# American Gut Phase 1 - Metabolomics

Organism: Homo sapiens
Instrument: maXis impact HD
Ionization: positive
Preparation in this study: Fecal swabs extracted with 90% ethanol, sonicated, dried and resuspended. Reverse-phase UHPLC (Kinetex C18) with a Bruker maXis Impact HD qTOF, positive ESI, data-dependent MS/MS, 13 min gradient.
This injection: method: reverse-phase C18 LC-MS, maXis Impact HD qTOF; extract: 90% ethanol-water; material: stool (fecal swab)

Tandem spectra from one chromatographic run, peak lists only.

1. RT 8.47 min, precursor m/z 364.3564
# intense (above 33% of base peak)
364.361
# moderate (8-33%)
81.069,109.101,152.061,195.132,284.300
# faint (below 8%)
149.018,296.333,362.337

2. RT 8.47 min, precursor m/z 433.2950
# intense (above 33% of base peak)
98.984,191.106
# moderate (8-33%)
176.088,189.089,431.348
# faint (below 8%)
115.056,116.994,119.089,131.071,137.179,151.078,157.101,163.108,164.985,173.097,180.979,210.992,213.001,271.178,283.252,297.283,312.296,313.312,355.717,402.349,412.310,414.264,416.383

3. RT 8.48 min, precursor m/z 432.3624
# intense (above 33% of base peak)
98.985,191.105,432.367
# moderate (8-33%)
109.098,135.086,151.078,164.083,173.097,192.112,311.295,325.313,415.368
# faint (below 8%)
89.063,127.118,152.081,164.975,166.080,176.149,180.979,189.103,199.990,214.985,226.082,227.191,283.260,416.223,430.285,430.385

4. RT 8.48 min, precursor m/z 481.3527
# intense (above 33% of base peak)
481.351
# faint (below 8%)
87.045,124.082,130.084,152.997,153.057,167.059,172.138,189.174,194.117,201.124,229.207,256.270,271.149,282.282,284.187,310.270,338.233,338.287,339.289,360.369,391.319,392.323,394.358,418.333,461.392,462.373,464.283

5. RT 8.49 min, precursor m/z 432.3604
# intense (above 33% of base peak)
98.984,191.105
# moderate (8-33%)
95.085,119.090,151.075,164.082,189.090,432.358
# faint (below 8%)
97.099,99.115,116.993,161.101,162.065,164.987,169.101,190.905,192.110,193.117,196.972,198.967,207.099,213.003,229.000,327.301,332.159,415.222,429.386,430.280

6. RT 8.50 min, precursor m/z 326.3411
# intense (above 33% of base peak)
284.296,285.296,326.345
# moderate (8-33%)
171.173,266.279,281.293,324.327
# faint (below 8%)
88.031,109.101,117.089,117.954,123.119,233.902

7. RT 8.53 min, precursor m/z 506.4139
# intense (above 33% of base peak)
311.294
# moderate (8-33%)
312.298,506.408
# faint (below 8%)
85.101,89.056,99.123,117.057,124.040,133.090,139.066,140.040,165.090,189.071,215.176,222.097,226.220,239.149,293.264,308.227,311.014,339.323,407.078,446.001,463.387,489.376,491.419,504.284,504.447

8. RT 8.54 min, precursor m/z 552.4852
# intense (above 33% of base peak)
89.061,311.294,535.462,550.434,552.490
# moderate (8-33%)
95.087,107.071,119.084,121.100,133.088,134.102,135.119,145.100,169.102,177.114,179.082,187.145,221.132,227.207,235.152,239.169,283.178,312.289,341.342,536.460,537.463,550.492,550.633

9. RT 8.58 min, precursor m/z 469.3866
# intense (above 33% of base peak)
467.337,469.386
# faint (below 8%)
80.054,130.119,147.114,155.012,164.151,176.116,239.158,240.963,250.247,276.137,288.118,303.231,313.284,326.292,355.339,409.174,423.328,424.308,443.171,449.354,451.344,466.392,466.533,467.019,467.405,467.461

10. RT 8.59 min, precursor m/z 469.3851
# intense (above 33% of base peak)
469.386
# moderate (8-33%)
467.335
# faint (below 8%)
85.103,107.090,109.098,123.121,131.087,152.106,153.164,163.113,171.149,173.121,177.124,185.099,297.707,311.300,316.158,322.161,326.309,366.174,421.356,423.301,449.411,450.429,454.354,466.283,466.547,467.437

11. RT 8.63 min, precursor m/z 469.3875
# intense (above 33% of base peak)
469.387
# moderate (8-33%)
467.337
# faint (below 8%)
85.104,137.137,145.109,177.111,193.111,209.078,231.181,232.205,236.900,239.149,271.242,313.267,326.240,340.154,352.795,354.337,370.181,421.385,425.269,449.418,466.381,466.445,466.480,466.529,467.539,467.794

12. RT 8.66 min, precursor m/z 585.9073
# intense (above 33% of base peak)
227.201
# moderate (8-33%)
228.204,585.904
# faint (below 8%)
85.105,87.044,95.085,109.099,111.119,133.087,183.175,199.169,229.208,255.232,256.235,283.267,323.219,345.228,429.266,457.331,549.488,550.481,558.025,574.933,582.903,583.352,583.419,583.450,583.956

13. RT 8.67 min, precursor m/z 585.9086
# intense (above 33% of base peak)
227.201
# moderate (8-33%)
228.205,583.448,585.910
# faint (below 8%)
86.063,89.058,95.086,109.100,133.086,137.136,158.125,183.174,184.175,199.126,199.172,200.167,229.203,255.231,309.282,310.278,311.296,418.970,513.691,567.494,582.433,583.937,584.399

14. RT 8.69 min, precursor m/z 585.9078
# intense (above 33% of base peak)
227.200
# moderate (8-33%)
228.205,583.426,585.908
# faint (below 8%)
87.041,89.060,95.086,109.099,117.091,133.087,149.133,157.124,175.130,183.174,186.111,199.146,199.170,255.230,275.708,302.194,309.288,311.306,345.229,359.295,377.212,567.499,577.390,583.932

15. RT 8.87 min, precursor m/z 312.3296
# intense (above 33% of base peak)
172.088,237.125,270.279,310.317
# moderate (8-33%)
192.063

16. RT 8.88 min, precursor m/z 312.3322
# intense (above 33% of base peak)
81.066,209.135,265.247,279.224,294.322,310.305

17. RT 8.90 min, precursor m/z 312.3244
# intense (above 33% of base peak)
312.324
# moderate (8-33%)
131.071,149.138,270.275
# faint (below 8%)
97.097,109.099,121.101,247.252,267.296,268.292,296.148

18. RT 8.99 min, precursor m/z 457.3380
# intense (above 33% of base peak)
135.079,171.013,190.891,207.205,227.201,233.224,292.238,313.275,327.206,350.305,358.242,440.424,450.144,455.339

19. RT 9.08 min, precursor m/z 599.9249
# intense (above 33% of base peak)
227.200,255.231,599.918
# moderate (8-33%)
89.060,133.085,173.912,211.217,214.160,228.204,256.180,256.234,261.222,311.292,331.335,349.344,384.299,389.294,407.294,579.471,596.424,597.432,597.477,597.937
# faint (below 8%)
87.042,145.084,147.105,332.215,449.511

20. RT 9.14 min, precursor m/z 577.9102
# intense (above 33% of base peak)
227.200,255.230,577.913
# moderate (8-33%)
95.085,117.094,119.087,125.133,146.124,175.114,208.759,227.120,228.201,244.164,245.159,256.241,273.193,279.202,281.253,282.285,291.714,311.291,338.241,350.271,420.760,441.445,562.494,569.392,575.414

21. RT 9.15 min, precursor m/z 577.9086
# intense (above 33% of base peak)
227.203,255.234,577.912
# moderate (8-33%)
87.044,95.088,117.091,118.099,175.132,204.159,233.175,256.231,360.750,575.409,575.452,576.407
# faint (below 8%)
83.089,115.072,151.077,155.102,196.142,257.171,281.296,283.275,324.294,371.249,447.292,557.461,559.455

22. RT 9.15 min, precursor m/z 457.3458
# intense (above 33% of base peak)
457.341
# moderate (8-33%)
85.101,95.088,105.068,107.084,109.067,116.019,121.014,121.094,122.098,133.103,145.098,146.105,157.110,161.098,169.096,182.104,199.146,209.136,225.162,228.909,322.264,327.157,336.244,411.277,455.340,455.364,455.417

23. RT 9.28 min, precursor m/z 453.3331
# intense (above 33% of base peak)
98.986,187.036,453.331
# moderate (8-33%)
116.999,162.132
# faint (below 8%)
80.972,83.084,119.958,123.987,149.134,185.182,205.051,270.747,313.270,393.214,406.363,433.318,435.363,451.208

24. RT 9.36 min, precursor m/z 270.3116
# intense (above 33% of base peak)
270.314
# moderate (8-33%)
85.103,227.257,254.254
# faint (below 8%)
88.078,213.116,229.154,251.181

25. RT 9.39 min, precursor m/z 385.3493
# intense (above 33% of base peak)
385.351
# moderate (8-33%)
97.062,109.064,122.104
# faint (below 8%)
125.095,161.133,177.124,185.127,201.165,203.180,245.190,254.198,255.232,269.226,271.240,273.218,288.278,300.284,321.320,322.163,338.330,339.340,341.157,341.197,342.772,347.181,353.152,383.277

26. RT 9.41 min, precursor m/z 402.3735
# intense (above 33% of base peak)
402.368
# moderate (8-33%)
89.058,121.099,135.117,145.104,202.170,369.354
# faint (below 8%)
123.117,147.117,149.131,160.115,161.137,163.148,173.136,221.001,223.880,233.229,258.111,259.243,327.001,327.201,340.356,365.324,398.337,399.900,400.275,400.363

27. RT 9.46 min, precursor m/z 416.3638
# intense (above 33% of base peak)
151.075,416.368
# moderate (8-33%)
152.085,191.107
# faint (below 8%)
123.083,150.068,164.084,177.051,177.097,190.904,192.112,193.107,215.192,261.078,275.988,277.214,285.136,398.277,414.313,414.404,414.713

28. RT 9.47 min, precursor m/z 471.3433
# intense (above 33% of base peak)
471.339
# moderate (8-33%)
104.994,283.184
# faint (below 8%)
230.255,259.171,289.158,320.300,468.397

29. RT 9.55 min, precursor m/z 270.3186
# intense (above 33% of base peak)
270.315
# faint (below 8%)
103.097,139.073,200.945,209.079,227.147,265.770

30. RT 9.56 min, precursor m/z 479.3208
# intense (above 33% of base peak)
479.321
# moderate (8-33%)
89.063,98.986,229.234,267.167,405.261,476.284
# faint (below 8%)
130.085,134.085,212.083,239.146,255.290,256.263,256.900,257.272,283.255,286.253,298.321,311.293,431.355,435.356,435.377,459.277,459.349,477.281,477.328

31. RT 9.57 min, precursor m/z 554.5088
# intense (above 33% of base peak)
264.270,265.269,312.252,536.502,538.509
# moderate (8-33%)
87.045,108.087,204.101,237.224,252.272,253.269,254.277,256.262,268.265,282.279,284.305,315.283,330.268,355.208,506.492,518.496,519.498,537.521,551.355,551.630,552.529,554.504
# faint (below 8%)
127.064

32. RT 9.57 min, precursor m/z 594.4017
# intense (above 33% of base peak)
227.202,255.236,283.265,592.427
# moderate (8-33%)
81.068,119.089,133.087,140.068,140.091,153.125,214.134,281.254,313.277,315.217,339.292,341.338,355.286,378.234,439.413,519.391,529.497,561.357,591.375,591.463,591.928,591.964

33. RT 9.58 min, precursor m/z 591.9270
# intense (above 33% of base peak)
227.200,255.232,283.258,589.445,590.359,591.926
# moderate (8-33%)
95.084,97.103,107.086,111.114,154.059,227.170,284.265,310.319,325.226,334.186,339.292,373.269,417.276,450.782,503.335,517.384,541.166,557.583,588.337,589.346,589.384,589.954

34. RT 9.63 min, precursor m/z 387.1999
# intense (above 33% of base peak)
387.198
# moderate (8-33%)
187.145,188.149,306.268,341.189,370.318,371.226,385.255,385.286,385.345
# faint (below 8%)
85.101,93.072,109.066,138.138,147.120,243.235,273.227,282.048,296.334,369.353,370.350,385.201

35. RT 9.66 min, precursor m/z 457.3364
# intense (above 33% of base peak)
85.029,89.060,224.118,312.296,387.223,395.392,411.273,416.384,419.080,455.336
# moderate (8-33%)
297.264,335.176,403.254,441.281

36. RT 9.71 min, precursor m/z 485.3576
# intense (above 33% of base peak)
485.356
# moderate (8-33%)
81.068,119.004,133.026,265.251,283.176,283.275,352.828,482.392,483.491
# faint (below 8%)
87.046,94.068,104.990,140.076,163.145,187.035,227.200,228.189,266.257,411.371,465.381,467.352,469.361,482.268,482.738,483.166,483.820

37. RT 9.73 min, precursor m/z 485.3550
# intense (above 33% of base peak)
485.355
# moderate (8-33%)
83.048,133.025,202.122,227.206,482.395,482.449,482.524,483.387
# faint (below 8%)
104.995,133.083,215.183,243.126,264.206,265.260,283.259,284.179,398.823,399.853,412.307,443.238,447.413,467.324,483.352,483.476

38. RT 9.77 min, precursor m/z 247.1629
# intense (above 33% of base peak)
124.086
# moderate (8-33%)
125.091,148.088
# faint (below 8%)
116.018,135.109,163.949,165.114,247.167

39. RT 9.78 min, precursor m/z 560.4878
# intense (above 33% of base peak)
227.202,255.233
# moderate (8-33%)
199.154,228.205,256.236,284.271
# faint (below 8%)
116.069,127.111,132.084,137.132,171.132,185.064,199.181,226.156,229.202,283.260,297.190,311.304,359.052,396.387,416.226,426.885,431.871,458.267,479.127,515.304,519.021,558.452

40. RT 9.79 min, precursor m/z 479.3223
# intense (above 33% of base peak)
479.323
# moderate (8-33%)
98.984
# faint (below 8%)
85.103,124.938,148.074,197.192,237.139,261.178,268.170,283.744,299.210,311.137,311.293,436.492,460.278,471.292,476.447

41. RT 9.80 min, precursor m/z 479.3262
# intense (above 33% of base peak)
479.325
# moderate (8-33%)
98.982,223.165,311.133,477.387
# faint (below 8%)
124.938,142.950,160.118,167.067,207.116,226.931,250.224,283.172,307.188,312.138,312.297,345.226,386.385,409.170,436.364,460.286,476.306,477.321

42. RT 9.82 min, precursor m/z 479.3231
# intense (above 33% of base peak)
479.325
# moderate (8-33%)
98.985
# faint (below 8%)
133.083,138.012,206.096,247.244,267.169,301.136,303.217,311.152,312.136,333.158,335.313,435.356,436.356,440.142,476.288,476.433,477.411

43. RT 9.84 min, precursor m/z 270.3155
# intense (above 33% of base peak)
270.317
# moderate (8-33%)
80.034

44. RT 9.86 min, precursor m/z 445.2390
# intense (above 33% of base peak)
445.239
# moderate (8-33%)
337.411,443.330
# faint (below 8%)
85.097,87.045,137.055,163.865,165.089,178.048,204.108,220.078,277.289,283.262,307.290,399.226,429.351,443.239

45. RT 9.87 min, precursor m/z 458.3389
# intense (above 33% of base peak)
324.326,359.027,359.091,411.271,423.339,454.372,455.259,456.459

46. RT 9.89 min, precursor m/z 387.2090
# intense (above 33% of base peak)
133.087,154.131,341.183,385.262,385.296

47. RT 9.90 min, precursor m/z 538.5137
# intense (above 33% of base peak)
264.269,282.279
# moderate (8-33%)
265.268,283.262,502.514,520.507,521.508
# faint (below 8%)
97.067,101.071,102.078,107.089,165.163,252.273,253.273,254.289,303.327,358.080,477.887,483.868,490.500,496.012,503.512,520.426,522.417,522.507,535.339,535.384,536.586

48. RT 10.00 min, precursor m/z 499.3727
# intense (above 33% of base peak)
133.024,499.370
# moderate (8-33%)
203.127,453.296,454.327,457.314
# faint (below 8%)
102.127,104.987,176.137,195.205,289.148,365.250,397.385,411.322,421.203,438.973,456.960,482.404,483.350,496.491,497.230,497.345,497.426

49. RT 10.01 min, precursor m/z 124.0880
# intense (above 33% of base peak)
124.086
# faint (below 8%)
95.086,106.962

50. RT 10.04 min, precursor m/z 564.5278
# intense (above 33% of base peak)
264.268,546.524,561.324
# moderate (8-33%)
265.270,282.277,310.312,480.334,547.530,548.526,562.325,562.403
# faint (below 8%)
157.120,161.132,181.092,195.042,247.238,252.283,272.182,281.293,296.285,398.172,515.328,516.505,528.522,561.251,561.395,561.503,562.478

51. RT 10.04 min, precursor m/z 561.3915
# intense (above 33% of base peak)
264.269,546.530,559.380,561.398
# moderate (8-33%)
144.111,171.134,175.135,195.040,252.268,262.253,265.277,282.278,558.449,559.219,559.514
# faint (below 8%)
89.058,109.102,151.145,195.009,250.237,274.221,282.229,290.287,309.322,399.243,427.266,516.196,529.533
